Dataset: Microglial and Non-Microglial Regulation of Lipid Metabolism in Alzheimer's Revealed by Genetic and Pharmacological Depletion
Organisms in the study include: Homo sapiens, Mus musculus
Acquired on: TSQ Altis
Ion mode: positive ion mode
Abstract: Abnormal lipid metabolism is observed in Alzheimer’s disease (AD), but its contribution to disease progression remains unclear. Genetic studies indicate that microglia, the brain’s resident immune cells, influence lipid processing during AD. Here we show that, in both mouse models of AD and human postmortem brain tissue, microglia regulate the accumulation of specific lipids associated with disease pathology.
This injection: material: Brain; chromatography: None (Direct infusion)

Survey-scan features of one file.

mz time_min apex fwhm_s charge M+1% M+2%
953.9 5.38 2.8e5 4 - - -
644.3 5.38 2.6e5 3 - - -
678.0 5.38 2.2e5 11 - - -
917.0 5.38 1.8e5 8 - - -
624.7 5.39 3.2e5 9 - - -
640.9 5.39 3.1e5 12 - - -
960.9 5.39 2.9e5 24 - - -
662.0 5.39 2.5e5 10 - - -
974.2 5.39 2.4e5 6 - - -
728.1 5.39 1.8e5 11 - - -
873.8 5.40 3.1e5 25 - - -
676.9 5.40 2.9e5 15 - - -
938.7 5.40 2.9e5 8 - - -
893.9 5.40 2.8e5 14 - - -
958.1 5.40 2.4e5 6 - - -
757.8 5.40 2.4e5 8 - - -
952.3 5.42 3.2e5 14 - - -
882.7 5.42 3.2e5 9 - - -
609.8 5.42 3.1e5 25 - - -
667.4 5.42 3.0e5 25 - - -
959.3 5.42 3.0e5 10 - - -
968.6 5.42 2.8e5 18 1 78 -
866.9 5.42 2.4e5 11 - - -
672.0 5.42 2.3e5 14 - - -
972.2 5.42 2.2e5 26 - - -
910.9 5.43 3.0e5 14 - - -
689.8 5.43 3.0e5 14 - - -
623.3 5.43 2.9e5 11 - - -
924.0 5.43 2.6e5 25 - - -
909.1 5.43 2.3e5 7 - - -
862.1 5.44 3.1e5 7 - - -
858.0 5.44 2.8e5 8 - - -
621.6 5.44 2.7e5 6 - - -
721.1 5.44 2.6e5 16 - - -
622.4 5.44 2.6e5 16 - - -
674.7 5.44 2.3e5 10 - - -
845.9 5.44 2.2e5 7 - - -
966.2 5.46 2.8e5 6 1 91 -
953.0 5.46 2.6e5 13 - - -
677.4 5.46 2.6e5 30 - - -
